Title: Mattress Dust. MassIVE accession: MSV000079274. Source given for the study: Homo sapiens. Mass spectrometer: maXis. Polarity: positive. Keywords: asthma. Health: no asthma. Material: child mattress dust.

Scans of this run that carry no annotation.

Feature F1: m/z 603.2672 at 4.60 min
209.0496 (7%)
227.0578 (50%)
228.0583 (6%)
245.0690 (54%)
246.0719 (5%)
263.0783 (39%)
264.0829 (4%)
415.1620 (100%)
416.1665 (25%)
417.1695 (3%)

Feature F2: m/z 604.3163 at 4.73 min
217.0985 (6%)
261.1271 (9%)
305.1556 (8%)
349.1779 (18%)
383.2030 (6%)
393.2070 (12%)
437.2315 (15%)
481.2568 (8%)
525.2863 (7%)
601.3140 (9%)
601.8039 (14%)
602.3080 (5%)
602.7972 (6%)
604.3173 (100%)

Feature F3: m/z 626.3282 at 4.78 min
177.1092 (5%)
217.1013 (6%)
277.0992 (5%)
305.1577 (14%)
349.1806 (7%)
350.1824 (6%)
393.2065 (20%)
437.2338 (16%)
438.2379 (8%)
481.2542 (7%)
623.3173 (7%)
623.8239 (12%)
624.8145 (5%)
626.3295 (100%)

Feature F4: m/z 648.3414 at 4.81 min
153.0534 (5%)
217.1047 (5%)
305.1566 (13%)
349.1840 (9%)
391.1873 (6%)
393.2092 (10%)
437.2317 (10%)
481.2566 (13%)
525.2927 (7%)
645.3312 (6%)
645.8318 (5%)
646.3335 (6%)
648.3404 (100%)

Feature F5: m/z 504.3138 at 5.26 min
97.1023 (3%)
215.1265 (100%)
216.1302 (15%)
504.3139 (16%)

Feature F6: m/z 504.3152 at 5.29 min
201.1079 (3%)
215.1266 (100%)
216.1300 (15%)
229.1427 (5%)
504.3100 (18%)

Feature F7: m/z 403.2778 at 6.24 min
226.2141 (49%)
227.2159 (14%)
240.2337 (9%)
270.2413 (100%)
271.2430 (22%)
284.2198 (23%)
285.2292 (7%)
401.2812 (5%)

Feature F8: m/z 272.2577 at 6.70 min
104.0705 (15%)
272.2573 (100%)

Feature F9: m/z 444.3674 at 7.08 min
95.0865 (9%)
99.0445 (18%)
119.0878 (9%)
121.1010 (8%)
135.1160 (7%)
197.1494 (7%)
245.2248 (19%)
263.2364 (15%)
307.2617 (100%)
308.2666 (26%)
323.2560 (9%)
325.2719 (15%)
399.1696 (7%)
444.3663 (54%)

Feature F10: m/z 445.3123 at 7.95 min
142.9385 (3%)
363.2443 (3%)
443.2036 (21%)
445.3112 (100%)

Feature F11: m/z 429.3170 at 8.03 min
307.2604 (17%)
308.2644 (18%)
309.2678 (4%)
426.3522 (4%)
427.3615 (5%)
429.3168 (100%)

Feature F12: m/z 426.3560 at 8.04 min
91.0558 (3%)
95.0854 (4%)
109.1003 (4%)
123.1183 (3%)
133.0852 (2%)
135.1174 (3%)
145.0983 (3%)
195.1386 (3%)
307.2616 (100%)
308.2654 (27%)
309.2650 (5%)
426.3538 (20%)

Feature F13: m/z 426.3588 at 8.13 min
95.0877 (4%)
99.0443 (3%)
109.0994 (4%)
135.1203 (3%)
151.1490 (4%)
233.1878 (4%)
307.2621 (59%)
308.2659 (18%)
322.3080 (100%)
323.3129 (24%)
324.3152 (5%)
426.3541 (15%)

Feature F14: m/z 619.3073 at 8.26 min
142.9350 (2%)
499.3566 (8%)
617.3737 (3%)
619.3094 (100%)

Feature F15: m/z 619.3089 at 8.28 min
177.1120 (2%)
309.1276 (1%)
499.3595 (6%)
500.3552 (2%)
501.3607 (2%)
539.3550 (2%)
616.2952 (1%)
617.3693 (3%)
619.3078 (100%)

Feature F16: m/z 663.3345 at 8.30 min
133.0905 (1%)
543.3856 (4%)
544.3922 (1%)
561.4019 (2%)
562.3973 (1%)
563.4046 (1%)
565.3967 (1%)
660.4005 (1%)
663.3344 (100%)

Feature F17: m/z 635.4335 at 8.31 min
133.0859 (12%)
169.1945 (5%)
177.1128 (8%)
178.1138 (4%)
221.1376 (6%)
239.1513 (2%)
257.2450 (7%)
258.2450 (3%)
301.2636 (3%)
371.2242 (5%)
539.4169 (14%)
540.4121 (7%)
556.4379 (8%)
635.4323 (100%)

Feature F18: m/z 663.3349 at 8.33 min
257.2408 (2%)
543.3804 (3%)
562.3909 (2%)
563.4155 (3%)
663.3340 (100%)

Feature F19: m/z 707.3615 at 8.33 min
587.4149 (3%)
605.4244 (4%)
606.4308 (2%)
607.4294 (4%)
707.3622 (100%)

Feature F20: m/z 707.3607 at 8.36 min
587.4130 (2%)
588.4099 (3%)
605.4221 (4%)
606.4235 (3%)
607.4215 (4%)
705.4773 (3%)
707.3597 (100%)

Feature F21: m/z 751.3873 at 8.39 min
177.1095 (6%)
649.4325 (4%)
650.4498 (7%)
651.4546 (7%)
751.3870 (100%)

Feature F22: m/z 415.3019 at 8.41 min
132.1011 (12%)
133.1038 (2%)
309.2777 (13%)
310.2819 (4%)
415.3018 (100%)

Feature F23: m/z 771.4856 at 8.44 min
133.0845 (4%)
771.4837 (100%)

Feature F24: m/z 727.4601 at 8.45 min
649.4555 (2%)
727.4587 (100%)

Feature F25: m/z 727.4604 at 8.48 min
641.3413 (1%)
727.4600 (100%)

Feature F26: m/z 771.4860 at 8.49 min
133.0858 (4%)
771.4856 (100%)

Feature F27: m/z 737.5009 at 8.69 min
133.0874 (2%)
737.5005 (100%)

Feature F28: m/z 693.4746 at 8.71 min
133.0863 (1%)
693.4739 (100%)

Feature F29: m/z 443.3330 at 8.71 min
283.2611 (6%)
324.3022 (4%)
441.3163 (10%)
443.3327 (100%)

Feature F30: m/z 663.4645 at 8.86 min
663.4637 (100%)

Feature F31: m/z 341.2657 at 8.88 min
106.0862 (4%)
283.2626 (5%)
326.3069 (4%)
341.2651 (100%)

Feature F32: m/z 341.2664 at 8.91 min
106.0863 (3%)
283.2604 (2%)
298.3436 (2%)
341.2661 (100%)

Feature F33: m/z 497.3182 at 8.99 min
133.0834 (9%)
144.0761 (7%)
166.0891 (5%)
177.1113 (8%)
333.1826 (6%)
377.2130 (6%)
419.2365 (5%)
495.3117 (8%)
497.3168 (100%)

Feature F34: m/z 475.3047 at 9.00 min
133.0850 (10%)
144.0742 (6%)
177.1090 (8%)
282.2797 (6%)
333.1887 (8%)
377.2092 (6%)
472.8002 (9%)
473.3461 (36%)
475.3049 (100%)

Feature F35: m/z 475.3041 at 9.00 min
133.0837 (11%)
177.1070 (13%)
311.2921 (6%)
312.2933 (6%)
333.1867 (10%)
334.1926 (9%)
375.2099 (8%)
377.2214 (5%)
473.3428 (36%)
475.3047 (100%)

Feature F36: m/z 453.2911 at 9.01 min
133.0839 (9%)
144.0767 (9%)
166.0833 (7%)
177.1123 (6%)
333.1835 (7%)
377.2131 (7%)
453.2927 (100%)

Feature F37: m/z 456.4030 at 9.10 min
97.1006 (7%)
337.3088 (100%)
338.3110 (24%)
339.3203 (5%)
456.4012 (23%)

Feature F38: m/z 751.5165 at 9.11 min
751.5173 (100%)

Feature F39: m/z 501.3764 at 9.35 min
115.9664 (5%)
501.3745 (100%)

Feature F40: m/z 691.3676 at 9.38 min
571.4160 (3%)
589.4197 (1%)
590.4222 (1%)
591.4356 (1%)
691.3670 (100%)

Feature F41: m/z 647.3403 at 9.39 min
527.3958 (6%)
528.3926 (4%)
567.3806 (1%)
647.3388 (100%)

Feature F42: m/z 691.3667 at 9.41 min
571.4204 (4%)
589.4224 (1%)
691.3668 (100%)

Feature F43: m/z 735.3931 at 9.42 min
615.4335 (5%)
635.4675 (2%)
735.3904 (100%)

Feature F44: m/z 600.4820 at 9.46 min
97.1048 (2%)
125.0947 (3%)
215.1271 (97%)
216.1313 (11%)
217.1329 (3%)
311.2929 (100%)
312.2969 (21%)
313.3011 (3%)
600.4781 (28%)

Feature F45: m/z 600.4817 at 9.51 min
125.0953 (3%)
215.1268 (100%)
216.1297 (12%)
311.2923 (77%)
312.2979 (20%)
313.2955 (5%)
600.4846 (22%)

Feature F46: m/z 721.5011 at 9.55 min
283.2648 (7%)
721.5051 (100%)

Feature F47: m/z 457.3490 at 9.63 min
352.3547 (25%)
353.3589 (6%)
455.4616 (7%)
457.3473 (100%)

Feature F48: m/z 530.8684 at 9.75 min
117.0922 (33%)
133.0856 (29%)
144.0755 (100%)
177.1095 (36%)
178.1122 (31%)
221.1404 (36%)
377.2169 (64%)
441.3167 (32%)

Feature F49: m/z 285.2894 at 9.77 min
242.2806 (11%)
285.2899 (100%)

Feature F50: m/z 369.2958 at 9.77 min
106.0854 (15%)
311.2919 (20%)
354.3311 (6%)
369.2961 (100%)

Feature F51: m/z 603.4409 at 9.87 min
311.2957 (5%)
603.4420 (100%)

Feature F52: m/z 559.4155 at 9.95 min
556.3856 (4%)
559.4163 (100%)

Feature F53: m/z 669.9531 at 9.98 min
133.0862 (74%)
144.0744 (77%)
166.0869 (34%)
177.1106 (97%)
188.0991 (63%)
221.1379 (55%)
311.2943 (100%)
312.2921 (28%)
377.2099 (42%)
421.2347 (30%)

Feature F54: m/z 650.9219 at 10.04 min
133.0845 (8%)
311.2936 (9%)
333.1776 (5%)
647.4664 (100%)
648.4712 (80%)
649.3950 (12%)
650.9204 (49%)

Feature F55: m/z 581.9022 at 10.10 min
102.0665 (37%)
133.0861 (47%)
144.0771 (52%)
155.1029 (52%)
177.1114 (86%)
178.1111 (32%)
199.1290 (33%)
210.1134 (34%)
221.1374 (39%)
283.2600 (100%)
284.2657 (33%)
311.2931 (59%)
333.1845 (58%)
421.2307 (34%)

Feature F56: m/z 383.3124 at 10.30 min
214.2527 (2%)
383.3119 (100%)

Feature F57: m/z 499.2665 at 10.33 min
142.9384 (17%)
331.2538 (3%)
419.3076 (3%)
499.2671 (100%)

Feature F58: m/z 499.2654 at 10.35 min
142.9377 (14%)
496.2849 (4%)
497.3510 (3%)
499.2665 (100%)

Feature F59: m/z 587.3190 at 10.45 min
467.3660 (4%)
587.3184 (100%)

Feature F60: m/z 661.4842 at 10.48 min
661.4866 (100%)

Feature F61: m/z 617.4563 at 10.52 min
112.8639 (3%)
617.4583 (100%)

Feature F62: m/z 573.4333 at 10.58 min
573.3376 (3%)
573.4322 (100%)

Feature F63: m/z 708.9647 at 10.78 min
133.0846 (15%)
144.0769 (14%)
166.0895 (8%)
177.1085 (8%)
188.0993 (6%)
421.2337 (5%)
708.9632 (100%)

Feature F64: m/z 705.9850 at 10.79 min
133.0858 (100%)
144.0762 (63%)
166.0906 (89%)
177.1102 (72%)
210.1153 (48%)
221.1354 (71%)
377.2138 (43%)

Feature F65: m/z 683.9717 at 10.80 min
133.0856 (100%)
144.0767 (67%)
166.0905 (97%)
177.1102 (77%)
178.1125 (32%)
188.1021 (39%)
221.1356 (36%)
232.1301 (29%)
333.1947 (25%)
463.2554 (25%)

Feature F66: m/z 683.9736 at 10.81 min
133.0866 (78%)
144.0775 (100%)
166.0895 (80%)
177.1098 (56%)
188.1028 (57%)
210.1174 (34%)
377.2177 (27%)
421.2386 (20%)
657.3678 (30%)

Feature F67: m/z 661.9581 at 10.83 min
133.0845 (98%)
134.0893 (28%)
144.0763 (66%)
155.0969 (29%)
166.0891 (69%)
177.1108 (67%)
188.1036 (44%)
221.1373 (30%)
265.1594 (26%)
289.1678 (29%)
375.1934 (30%)
377.2068 (61%)
421.2410 (57%)
659.4702 (100%)

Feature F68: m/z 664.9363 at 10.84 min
144.0749 (11%)
166.0859 (7%)
177.1124 (8%)
188.1032 (5%)
221.1374 (5%)
232.1232 (4%)
254.1386 (4%)
377.2105 (8%)
664.9362 (100%)

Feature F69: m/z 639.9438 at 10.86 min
124.0800 (23%)
133.0864 (90%)
144.0757 (30%)
166.0898 (30%)
177.1089 (100%)
179.1292 (20%)
188.1028 (23%)
221.1361 (38%)
311.2941 (25%)
377.2152 (42%)
421.2367 (55%)
443.2982 (22%)
529.3730 (21%)
557.4055 (25%)

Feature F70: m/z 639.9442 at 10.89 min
133.0865 (66%)
144.0770 (100%)
166.0907 (23%)
177.1122 (79%)
221.1383 (22%)
333.1877 (27%)
421.2389 (32%)
465.2628 (25%)

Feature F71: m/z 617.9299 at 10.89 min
133.0853 (19%)
134.0954 (10%)
144.0752 (22%)
166.0902 (12%)
177.1123 (34%)
210.1129 (11%)
221.1349 (14%)
333.1878 (12%)
377.2110 (26%)
421.2369 (13%)
615.4422 (100%)

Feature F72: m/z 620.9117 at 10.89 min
122.0660 (5%)
133.0845 (10%)
144.0755 (18%)
166.0895 (7%)
177.1110 (9%)
221.1350 (6%)
377.2120 (6%)
620.9093 (100%)

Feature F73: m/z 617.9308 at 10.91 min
133.0853 (100%)
144.0760 (91%)
166.0890 (38%)
177.1116 (91%)
188.1025 (29%)
210.1168 (30%)
265.1611 (39%)
333.1873 (33%)
377.2122 (39%)
419.2176 (33%)
420.2158 (24%)
569.3117 (26%)
613.3361 (27%)
615.4376 (56%)

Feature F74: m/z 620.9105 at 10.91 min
166.0889 (4%)
177.1109 (4%)
188.1024 (6%)
221.1376 (6%)
333.1898 (4%)
377.2163 (7%)
378.2102 (4%)
613.3385 (4%)
620.9105 (100%)

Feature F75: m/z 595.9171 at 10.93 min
102.0656 (35%)
124.0781 (32%)
133.0854 (99%)
144.0753 (83%)
155.0963 (39%)
166.0890 (79%)
177.1124 (100%)
188.1013 (38%)
199.1210 (35%)
221.1362 (44%)
377.2173 (53%)
378.2076 (40%)
421.2361 (59%)
569.3156 (37%)

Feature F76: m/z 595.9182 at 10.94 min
133.0863 (90%)
144.0759 (42%)
159.0999 (25%)
166.0886 (65%)
177.1103 (100%)
188.1011 (27%)
333.1816 (41%)
377.2104 (60%)
421.2444 (25%)
499.3520 (27%)
569.3135 (25%)

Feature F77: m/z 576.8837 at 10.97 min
133.0854 (9%)
144.0753 (13%)
177.1104 (9%)
199.0961 (10%)
569.3228 (8%)
576.8819 (100%)

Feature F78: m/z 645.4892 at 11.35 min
643.4742 (4%)
645.4894 (100%)

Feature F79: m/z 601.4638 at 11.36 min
601.4627 (100%)

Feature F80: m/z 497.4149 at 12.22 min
236.2351 (5%)
250.2497 (7%)
311.2917 (12%)
312.2954 (6%)
494.5567 (4%)
495.5624 (6%)
497.4142 (100%)
